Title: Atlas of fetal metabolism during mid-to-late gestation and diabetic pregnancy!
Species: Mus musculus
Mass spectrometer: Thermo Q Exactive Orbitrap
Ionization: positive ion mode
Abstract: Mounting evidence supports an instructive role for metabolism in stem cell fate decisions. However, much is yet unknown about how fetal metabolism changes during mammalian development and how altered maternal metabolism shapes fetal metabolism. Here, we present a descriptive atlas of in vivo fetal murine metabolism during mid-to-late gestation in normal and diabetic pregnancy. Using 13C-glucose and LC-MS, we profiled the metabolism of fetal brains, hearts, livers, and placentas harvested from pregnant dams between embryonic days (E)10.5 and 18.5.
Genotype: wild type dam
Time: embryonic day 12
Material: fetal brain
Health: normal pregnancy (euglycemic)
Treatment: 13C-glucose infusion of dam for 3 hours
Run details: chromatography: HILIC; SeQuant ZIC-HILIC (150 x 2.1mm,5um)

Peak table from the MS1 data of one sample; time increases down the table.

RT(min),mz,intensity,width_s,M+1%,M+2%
21.82,138.0545,7.2e3,212,-,-
21.82,206.1019,5.3e3,55,-,-
21.82,280.9103,4.9e3,34,-,-
21.82,161.0496,4.8e3,62,-,-
21.82,112.0505,4.8e3,104,-,-
21.82,188.0240,4.7e3,90,-,-
21.82,137.0705,4.6e3,42,-,-
21.88,212.0776,1.8e4,82,-,-
21.88,163.0289,1.8e4,228,-,-
21.88,162.0448,1.1e4,222,-,-
21.88,180.0023,9.9e3,153,-,-
21.88,174.0128,8.5e3,142,-,-
21.88,294.0548,8.5e3,149,-,-
21.88,222.9456,8.4e3,149,-,-
21.88,403.9360,7.8e3,135,-,-
21.88,282.9240,7.3e3,132,-,-
21.88,258.9276,6.3e3,142,-,-
21.88,161.9982,5.7e3,145,-,-
21.88,131.0812,5.2e3,126,-,-
21.88,232.1173,5.0e3,146,-,-
21.88,161.0917,4.9e3,28,-,-
21.88,222.9200,4.1e3,45,-,-
21.95,124.0966,3.5e4,906,-,-
21.95,203.0058,1.2e4,153,-,-
21.95,152.0701,4.5e3,24,-,-
21.95,227.0617,4.2e3,52,-,-
22.00,124.0408,1.2e4,108,-,-
22.00,199.9793,9.5e3,153,-,-
22.00,130.0496,9.4e3,253,-,-
22.00,332.0523,7.3e3,104,-,-
22.00,100.0244,6.1e3,160,-,-
22.00,272.0318,4.3e3,31,-,-
22.05,203.9930,1.2e4,145,-,-
22.05,219.9705,8.5e3,145,-,-
22.05,187.1436,4.3e3,59,-,-
22.11,119.0394,1.3e5,218,-,-
22.11,142.0051,2.9e4,163,-,-
22.11,250.9932,2.5e4,173,-,-
22.11,198.9612,1.3e4,153,-,-
22.11,341.9365,5.3e3,41,-,-
22.11,182.0283,5.1e3,24,-,-
22.11,192.1225,3.8e3,31,-,-
22.17,215.9728,1.9e4,156,-,-
22.17,124.0418,1.0e4,21,-,-
22.17,143.0480,8.3e3,163,-,-
22.17,142.0515,5.9e3,153,-,-
22.23,199.9954,2.9e4,156,-,-
22.23,156.0022,1.4e4,156,-,-
22.23,354.0340,6.5e3,146,-,-
22.23,360.9009,5.0e3,55,-,-
22.29,166.0457,8.7e4,222,14,16
22.29,197.0163,7.0e4,180,-,-
22.29,182.0231,5.7e4,215,-,-
22.29,135.0663,3.7e4,231,-,-
22.29,174.0004,2.5e4,156,-,-
22.29,173.0164,2.4e4,160,-,-
22.29,247.9820,2.1e4,153,-,-
22.29,178.9681,1.8e4,153,-,-
22.29,223.0497,7.0e3,167,-,-
22.29,263.9596,5.8e3,115,-,-
22.29,304.9858,5.7e3,118,-,-
22.29,232.1899,4.0e3,42,-,-
22.29,184.0562,3.9e3,24,-,-
22.34,157.0280,1.3e4,174,-,-
22.34,260.9966,1.1e4,153,-,-
22.34,116.0018,5.8e3,114,-,-
22.34,164.0242,5.7e3,45,-,-
22.40,121.0187,2.4e4,208,-,-
22.40,140.9967,1.7e4,208,-,-
22.40,233.9667,1.2e4,166,-,-
22.40,95.0398,1.2e4,163,-,-
22.40,139.0290,1.1e4,208,-,-
22.40,218.9836,8.5e3,145,-,-
22.40,270.1800,4.8e3,90,-,-
22.40,328.9766,4.0e3,21,-,-
22.40,281.9443,3.9e3,28,-,-
22.46,195.9765,2.4e4,162,-,-
22.46,282.9719,1.9e4,173,-,-
22.46,325.9593,8.1e3,153,-,-
22.46,174.0756,6.0e3,118,-,-
22.46,277.9722,5.1e3,70,-,-
22.46,207.0723,4.8e3,56,-,-
22.46,196.1253,4.6e3,62,-,-
22.52,125.0377,1.3e4,184,-,-
22.52,201.9723,6.3e3,139,-,-
22.52,198.0964,4.9e3,42,-,-
22.58,212.0588,4.0e4,17,-,-
22.58,159.0072,6.5e3,180,-,-
22.63,164.0663,1.6e5,201,11,-
22.63,139.0175,1.4e5,187,-,-
22.63,123.0401,1.0e5,204,-,-
22.63,141.0505,5.3e4,198,-,-
22.63,122.0061,5.1e4,163,13,13
22.63,120.9721,4.9e4,163,-,-
22.63,97.9915,4.1e4,180,-,-
22.63,162.9285,3.4e4,163,-,-
22.63,180.0438,3.1e4,218,-,-
22.63,203.9551,2.7e4,166,-,-
22.63,226.9356,2.2e4,160,-,-
22.63,197.0082,1.6e4,149,-,-
